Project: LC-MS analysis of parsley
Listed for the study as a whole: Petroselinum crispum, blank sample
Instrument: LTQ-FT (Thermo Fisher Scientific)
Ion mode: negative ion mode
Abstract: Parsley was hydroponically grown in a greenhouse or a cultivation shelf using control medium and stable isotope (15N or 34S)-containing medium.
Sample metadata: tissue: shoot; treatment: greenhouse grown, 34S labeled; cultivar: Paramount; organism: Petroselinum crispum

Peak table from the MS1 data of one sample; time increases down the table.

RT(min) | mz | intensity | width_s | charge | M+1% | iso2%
11.90 | 577.2967 | 2.3e4 | 9 | - | - | -
11.90 | 875.4225 | 2.2e4 | 9 | - | - | -
11.90 | 670.2435 | 2.1e4 | 13 | 1 | 26 | -
11.90 | 690.6411 | 2.0e4 | 16 | - | - | -
11.90 | 294.1671 | 1.8e4 | 11 | - | - | -
11.90 | 578.2560 | 1.8e4 | 11 | - | - | -
11.90 | 717.3320 | 1.7e4 | 11 | - | - | -
11.94 | 581.5877 | 3.1e4 | 11 | - | - | -
11.94 | 387.1146 | 2.8e4 | 18 | - | - | -
11.94 | 480.4437 | 2.0e4 | 9 | - | - | -
11.94 | 552.5104 | 1.8e4 | 13 | - | - | -
11.94 | 736.6712 | 1.7e4 | 13 | - | - | -
11.98 | 377.0857 | 1.0e5 | 22 | - | - | -
11.98 | 415.1570 | 4.9e4 | 11 | - | - | -
11.98 | 145.0621 | 3.9e4 | 16 | - | - | -
11.98 | 379.0828 | 3.1e4 | 16 | - | - | -
12.02 | 395.2150 | 2.0e4 | 9 | - | - | -
12.02 | 385.1467 | 1.7e4 | 11 | - | - | -
12.05 | 439.0860 | 3.4e4 | 16 | - | - | -
12.05 | 649.2308 | 2.0e4 | 15 | 1 | 24 | -
12.09 | 325.1255 | 9.2e4 | 11 | 1 | 10 | -
12.09 | 195.0506 | 5.9e4 | 24 | 1 | 10 | -
12.09 | 386.1305 | 3.8e4 | 11 | - | - | -
12.09 | 355.0881 | 3.1e4 | 21 | - | - | -
12.09 | 416.1410 | 2.8e4 | 11 | - | - | -
12.09 | 650.0250 | 2.6e4 | 26 | - | - | -
12.09 | 535.1517 | 2.4e4 | 13 | - | - | -
12.09 | 225.0608 | 2.2e4 | 16 | - | - | -
12.09 | 690.6508 | 1.9e4 | 18 | - | - | -
12.12 | 146.0457 | 6.1e4 | 11 | 1 | 8 | -
12.12 | 195.0511 | 5.9e4 | 17 | 1 | 10 | -
12.12 | 403.1488 | 4.1e4 | 11 | 1 | 12 | -
12.12 | 417.1249 | 4.1e4 | 11 | - | - | -
12.12 | 331.0551 | 2.8e4 | 13 | - | - | -
12.12 | 277.0333 | 2.7e4 | 11 | - | - | -
12.12 | 146.0461 | 2.4e4 | 21 | - | - | -
12.12 | 480.4581 | 2.0e4 | 26 | - | - | -
12.12 | 601.1381 | 1.8e4 | 13 | - | - | -
12.16 | 650.2143 | 6.8e4 | 13 | 1 | 24 | -
12.16 | 225.0616 | 5.8e4 | 9 | 1 | 8 | -
12.16 | 395.0963 | 2.7e4 | 13 | - | - | -
12.16 | 375.1144 | 2.1e4 | 11 | - | - | -
12.16 | 517.1407 | 1.8e4 | 24 | - | - | -
12.20 | 215.0325 | 4.6e4 | 17 | 1 | 11 | 32
12.20 | 405.1248 | 2.0e4 | 17 | - | - | -
12.23 | 328.1248 | 6.4e4 | 15 | 1 | 13 | -
12.26 | 181.0712 | 6.0e4 | 8 | - | - | -
12.26 | 650.0457 | 1.7e4 | 21 | - | - | -
12.30 | 227.0773 | 9.2e4 | 8 | - | - | -
12.30 | 217.0487 | 6.9e4 | 22 | 1 | 7 | 32
12.30 | 217.0480 | 6.5e4 | 11 | 1 | 8 | 34
12.30 | 399.1273 | 3.7e4 | 22 | - | - | -
12.30 | 377.1300 | 1.9e4 | 26 | - | - | -
12.37 | 581.5857 | 1.7e4 | 20 | - | - | -
12.41 | 528.1333 | 2.5e4 | 19 | 1 | 22 | -
12.45 | 490.1776 | 9.7e4 | 28 | 1 | 19 | -
12.45 | 181.0719 | 9.4e4 | 20 | 1 | 9 | -
12.45 | 409.1562 | 3.8e4 | 18 | 1 | 14 | -
12.45 | 613.9066 | 2.7e4 | 16 | - | - | -
12.45 | 872.2631 | 2.4e4 | 11 | 1 | 31 | -
12.49 | 537.1670 | 3.9e4 | 18 | - | - | -
12.49 | 489.1936 | 3.6e4 | 13 | - | - | -
12.49 | 239.0775 | 2.9e4 | 15 | - | - | -
12.49 | 1032.3007 | 2.0e4 | 11 | - | - | -
12.52 | 379.1013 | 6.6e4 | 13 | - | - | -
12.52 | 687.2558 | 5.2e4 | 13 | 1 | 28 | -
12.52 | 441.1014 | 4.7e4 | 13 | - | - | -
12.52 | 519.1792 | 4.6e4 | 28 | 1 | 23 | -
12.52 | 685.2402 | 3.3e4 | 11 | 1 | 23 | -
12.52 | 723.2320 | 3.3e4 | 11 | - | - | -
12.52 | 583.2089 | 2.6e4 | 11 | - | - | -
12.52 | 863.3101 | 2.2e4 | 11 | - | - | -
12.52 | 381.0984 | 2.1e4 | 15 | - | - | -
12.56 | 181.0719 | 9.7e4 | 9 | 1 | 6 | -
12.56 | 847.2932 | 8.8e4 | 11 | 1 | 33 | -
12.56 | 419.1407 | 6.9e4 | 22 | 1 | 17 | -
12.56 | 699.2194 | 5.4e4 | 19 | 1 | 28 | -
12.56 | 697.2038 | 3.7e4 | 17 | 1 | 25 | -
12.56 | 581.5986 | 3.5e4 | 15 | - | - | -
12.56 | 526.2052 | 3.3e4 | 15 | - | - | -
12.56 | 633.1284 | 3.1e4 | 13 | - | - | -
12.56 | 945.2703 | 3.0e4 | 19 | 1 | 40 | -
12.56 | 217.0483 | 2.4e4 | 13 | - | - | -
12.56 | 480.4514 | 2.4e4 | 18 | - | - | -
12.56 | 569.1931 | 2.3e4 | 13 | - | - | -
12.56 | 859.2566 | 2.2e4 | 17 | - | - | -
12.56 | 480.4604 | 2.2e4 | 17 | - | - | -
12.56 | 1105.0114 | 2.2e4 | 28 | - | - | -
12.56 | 977.2589 | 1.8e4 | 11 | - | - | -
12.59 | 237.0619 | 1.0e5 | 17 | 1 | 10 | -
12.59 | 731.2451 | 8.8e4 | 11 | 1 | 26 | -
12.59 | 883.2694 | 8.0e4 | 13 | 1 | 40 | 29
12.59 | 227.0777 | 7.1e4 | 9 | - | - | -
12.59 | 649.2308 | 7.1e4 | 11 | 1 | 24 | -
12.59 | 341.1091 | 4.0e4 | 15 | - | - | -
12.59 | 743.2461 | 3.0e4 | 13 | - | - | -
12.59 | 1085.3626 | 2.8e4 | 19 | 1 | 47 | -
12.59 | 729.2298 | 2.6e4 | 13 | - | - | -
12.59 | 845.2765 | 2.6e4 | 11 | - | - | -
12.59 | 1381.2533 | 2.6e4 | 31 | - | - | -
12.59 | 736.6876 | 2.6e4 | 30 | - | - | -
12.59 | 179.0558 | 2.4e4 | 17 | - | - | -
12.59 | 377.0858 | 2.4e4 | 15 | - | - | -
12.59 | 721.2169 | 2.4e4 | 13 | - | - | -
12.59 | 727.2139 | 2.3e4 | 11 | - | - | -
12.59 | 1137.2975 | 2.3e4 | 9 | - | - | -
12.59 | 1153.3997 | 2.1e4 | 9 | - | - | -
12.59 | 1154.3816 | 2.0e4 | 11 | - | - | -
12.59 | 209.0667 | 1.9e4 | 15 | - | - | -
12.63 | 601.1385 | 1.0e5 | 17 | 1 | 19 | 7
12.63 | 1183.3855 | 7.8e4 | 15 | 1 | 48 | 17
12.63 | 347.1197 | 7.8e4 | 17 | - | - | -
12.63 | 1023.3479 | 4.9e4 | 19 | 1 | 41 | 25
12.63 | 345.1042 | 4.5e4 | 13 | - | - | -
12.63 | 207.0512 | 4.4e4 | 24 | - | - | -
12.63 | 526.2244 | 4.0e4 | 13 | - | - | -
12.63 | 581.6184 | 3.8e4 | 13 | - | - | -
12.63 | 881.2541 | 3.5e4 | 13 | 1 | 46 | -
12.63 | 637.1948 | 3.4e4 | 15 | - | - | -
12.63 | 650.0415 | 3.4e4 | 15 | - | - | -
12.63 | 613.9295 | 3.2e4 | 17 | - | - | -
12.63 | 480.4682 | 2.6e4 | 11 | - | - | -
12.63 | 417.1252 | 1.9e4 | 19 | - | - | -
12.63 | 593.1571 | 1.9e4 | 19 | - | - | -
12.67 | 579.1781 | 1.0e5 | 21 | 1 | 23 | -
12.67 | 1173.3794 | 8.2e4 | 13 | 1 | 51 | 25
12.67 | 165.0408 | 7.2e4 | 19 | 1 | 13 | -
12.67 | 1245.4007 | 6.9e4 | 13 | 1 | 37 | 23
12.67 | 1215.3885 | 6.5e4 | 13 | 1 | 39 | 16
12.67 | 603.1252 | 4.3e4 | 22 | - | - | -
12.67 | 713.2357 | 4.1e4 | 13 | 1 | 23 | -
12.67 | 1021.3324 | 4.0e4 | 15 | 1 | 38 | -
12.67 | 1013.3417 | 3.9e4 | 13 | 1 | 34 | -
12.67 | 1105.3068 | 3.8e4 | 15 | 1 | 35 | -
12.67 | 581.6090 | 3.4e4 | 11 | - | - | -
12.67 | 225.0619 | 3.3e4 | 13 | - | - | -
12.67 | 650.0321 | 3.0e4 | 19 | - | - | -
12.67 | 1011.3253 | 2.8e4 | 13 | - | - | -
12.67 | 613.9190 | 2.7e4 | 19 | - | - | -
12.67 | 943.2543 | 2.3e4 | 15 | - | - | -
12.67 | 1414.4605 | 2.0e4 | 9 | - | - | -
12.67 | 917.2623 | 1.7e4 | 13 | - | - | -
12.70 | 1171.2798 | 4.2e4 | 9 | 1 | 31 | -
12.70 | 1083.3480 | 2.0e4 | 15 | 1 | 42 | -
12.70 | 242.0520 | 2.0e4 | 20 | - | - | -
12.70 | 244.0677 | 1.9e4 | 13 | - | - | -
12.70 | 1187.4065 | 1.8e4 | 11 | - | - | -
12.73 | 770.1606 | 6.5e4 | 11 | 1 | 20 | -
12.73 | 750.2518 | 3.8e4 | 15 | 1 | 24 | -
12.73 | 1009.2247 | 2.6e4 | 13 | 1 | 35 | -
12.73 | 842.1824 | 2.5e4 | 11 | 1 | 30 | -
12.73 | 313.1143 | 1.8e4 | 22 | - | - | -
12.77 | 479.1621 | 1.1e5 | 15 | 1 | 19 | -
12.77 | 748.2358 | 7.3e4 | 15 | 1 | 26 | -
12.77 | 880.2787 | 4.1e4 | 13 | 1 | 38 | -
12.77 | 1011.2419 | 3.0e4 | 15 | 1 | 23 | -
12.77 | 517.1639 | 2.7e4 | 31 | - | - | -
12.77 | 812.1719 | 2.7e4 | 20 | 1 | 28 | -
12.77 | 720.2416 | 2.5e4 | 15 | 1 | 28 | -
12.77 | 861.2953 | 1.8e4 | 24 | - | - | -
12.81 | 718.2259 | 4.7e4 | 20 | 1 | 28 | -
12.81 | 610.1245 | 1.9e4 | 13 | - | - | -
12.84 | 507.0723 | 2.6e4 | 13 | - | - | -
12.84 | 449.1518 | 2.2e4 | 16 | - | - | -
12.88 | 521.1729 | 4.7e4 | 18 | 1 | 23 | -
12.88 | 652.1348 | 2.0e4 | 13 | - | - | -
12.88 | 568.1729 | 1.8e4 | 16 | - | - | -
12.92 | 1250.4183 | 4.7e4 | 11 | 1 | 56 | 25
12.92 | 811.2360 | 2.9e4 | 16 | 1 | 33 | -
12.92 | 878.2630 | 2.0e4 | 9 | 1 | 35 | -
12.92 | 620.1083 | 1.9e4 | 9 | - | - | -
12.92 | 475.0460 | 1.8e4 | 9 | - | - | -
12.96 | 519.1572 | 6.9e4 | 11 | 1 | 18 | -
12.96 | 650.1193 | 4.9e4 | 18 | 1 | 19 | -
12.96 | 817.1619 | 3.2e4 | 7 | - | - | -
12.96 | 447.1360 | 2.6e4 | 11 | - | - | -
12.96 | 688.2156 | 2.3e4 | 11 | - | - | -
12.96 | 861.2736 | 2.0e4 | 11 | - | - | -
12.96 | 267.0725 | 1.8e4 | 13 | - | - | -
13.00 | 609.1891 | 8.9e4 | 11 | 1 | 25 | -
13.00 | 616.2212 | 7.5e4 | 11 | - | - | -
13.00 | 505.0567 | 7.3e4 | 9 | - | - | -
13.00 | 207.0511 | 5.3e4 | 17 | 1 | 7 | -
13.00 | 439.0863 | 2.9e4 | 11 | - | - | -
13.00 | 859.2806 | 2.8e4 | 9 | - | - | -
13.00 | 578.0983 | 2.5e4 | 11 | - | - | -
13.00 | 274.1047 | 2.1e4 | 9 | - | - | -
13.00 | 439.0766 | 1.7e4 | 9 | - | - | -
13.03 | 689.1905 | 5.6e4 | 9 | 1 | 38 | -
13.03 | 781.2031 | 5.1e4 | 9 | 1 | 25 | -
13.03 | 958.3375 | 4.6e4 | 9 | - | - | -
13.03 | 1031.3067 | 4.5e4 | 9 | - | - | -
13.03 | 1061.3201 | 3.8e4 | 8 | - | - | -
13.03 | 951.3052 | 3.6e4 | 9 | - | - | -
13.03 | 535.1523 | 3.5e4 | 20 | 1 | 21 | -
13.03 | 699.2206 | 3.3e4 | 13 | - | - | -
13.03 | 921.2947 | 2.2e4 | 13 | - | - | -
13.03 | 379.0830 | 1.8e4 | 11 | - | - | -
13.06 | 1161.3808 | 3.2e4 | 8 | - | - | -
13.06 | 613.9085 | 2.4e4 | 16 | - | - | -
